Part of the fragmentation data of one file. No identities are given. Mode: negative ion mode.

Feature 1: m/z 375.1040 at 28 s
major (> 20 %) at m/z 61.9870.
minor (≤ 20 %) at m/z 220.7558 167.2069 316.9754 254.0354.

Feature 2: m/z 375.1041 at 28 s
major (> 20 %) at m/z 61.9870 216.4461.
minor (≤ 20 %) at m/z 108.3130 280.6246 265.5219 255.4300 127.7514 142.5903 325.7901 53.8571 68.4855 53.8197.

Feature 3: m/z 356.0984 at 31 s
major (> 20 %) at m/z 132.0441 121.0280 148.0390.
minor (≤ 20 %) at m/z 122.0317 220.7594 271.8480 50.0221.

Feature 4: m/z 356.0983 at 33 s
major (> 20 %) at m/z 121.0280 122.0315 220.7635 96.0011.
minor (≤ 20 %) at m/z 164.7937 143.1427.

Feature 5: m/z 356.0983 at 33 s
major (> 20 %) at m/z 132.0441 148.0387.
minor (≤ 20 %) at m/z 150.0444 149.0423 223.9715 121.0278 304.3002.

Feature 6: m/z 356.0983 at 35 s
major (> 20 %) at m/z 132.0441.
minor (≤ 20 %) at m/z 148.0393 128.8564 77.9016.

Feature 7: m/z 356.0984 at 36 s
major (> 20 %) at m/z 220.7606 55.0537 113.9607 62.0905.

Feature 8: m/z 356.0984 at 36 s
major (> 20 %) at m/z 132.0444.
minor (≤ 20 %) at m/z 145.1645 304.2830 61.9867.

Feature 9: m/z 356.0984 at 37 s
major (> 20 %) at m/z 220.7545 119.0978 187.1947 57.9300 150.8496 240.2017.

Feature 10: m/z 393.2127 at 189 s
major (> 20 %) at m/z 364.1191 81.0856 216.9639 94.4951 56.6304 55.5874 338.5230 120.2865.

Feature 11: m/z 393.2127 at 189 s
major (> 20 %) at m/z 216.2683 216.2437 165.6846 74.2482 136.2803 109.7240 163.3694 80.1859.

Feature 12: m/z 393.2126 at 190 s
major (> 20 %) at m/z 206.9432 109.0304 327.2476 82.0712.

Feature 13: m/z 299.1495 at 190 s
major (> 20 %) at m/z 220.7483 200.8366 230.8293 227.2259 118.1594.

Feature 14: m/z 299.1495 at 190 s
major (> 20 %) at m/z 216.2623 216.2863 172.7708 149.7143 76.3734 88.7338 75.2228 77.4780 66.7730.

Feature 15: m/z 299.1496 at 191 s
major (> 20 %) at m/z 216.2635 117.8951 250.2782 71.0003.

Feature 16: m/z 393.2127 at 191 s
major (> 20 %) at m/z 220.7528 76.8248 71.5690 140.8069 68.8760 124.0734 57.9130 119.4847.

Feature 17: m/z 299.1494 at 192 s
major (> 20 %) at m/z 220.7632 141.7632 130.6512 64.9001 50.6098 151.2736 66.3440 210.2065.

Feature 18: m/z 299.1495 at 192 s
major (> 20 %) at m/z 149.8755 270.8113 269.1460 93.0003.

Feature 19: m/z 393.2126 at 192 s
major (> 20 %) at m/z 277.9579 192.2120 219.9927 277.6907 199.2571 247.2612 306.7262.

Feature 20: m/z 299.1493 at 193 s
major (> 20 %) at m/z 216.2866 216.2620 236.5367 51.3454 86.3084 53.7802 62.5178 91.6936 86.9321 107.1882.

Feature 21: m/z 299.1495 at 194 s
major (> 20 %) at m/z 185.8103 142.3236 84.5332 220.7507 173.2163 69.5356 95.5755 128.6884.

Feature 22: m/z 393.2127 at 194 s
major (> 20 %) at m/z 97.0340 195.0607 133.0541 308.0684 224.0847 106.9359 51.0336 91.1151.

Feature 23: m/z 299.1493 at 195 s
major (> 20 %) at m/z 216.2855 88.0751 84.6248 101.9578 53.2622 105.3313 60.3318 57.0626 54.7813.

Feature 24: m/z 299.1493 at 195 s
major (> 20 %) at m/z 294.1093 72.1696 99.5855 151.6999 123.8858 98.8516 62.2508 74.3703.

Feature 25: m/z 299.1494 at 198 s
major (> 20 %) at m/z 220.7558 56.4961 160.5979.

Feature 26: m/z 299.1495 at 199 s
major (> 20 %) at m/z 217.4328 90.2263 150.1749 147.6412 94.5937 251.0173 134.7886 90.7435.

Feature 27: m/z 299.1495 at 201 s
major (> 20 %) at m/z 264.8004 194.1614 134.0416 118.1112.

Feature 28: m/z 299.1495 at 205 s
major (> 20 %) at m/z 220.7579 260.1728 155.9634 56.9315.

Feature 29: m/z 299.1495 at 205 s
major (> 20 %) at m/z 220.7511 215.0786 80.1152 54.9126 53.9319.

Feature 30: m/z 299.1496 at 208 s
major (> 20 %) at m/z 135.0439 119.9491 287.9395.
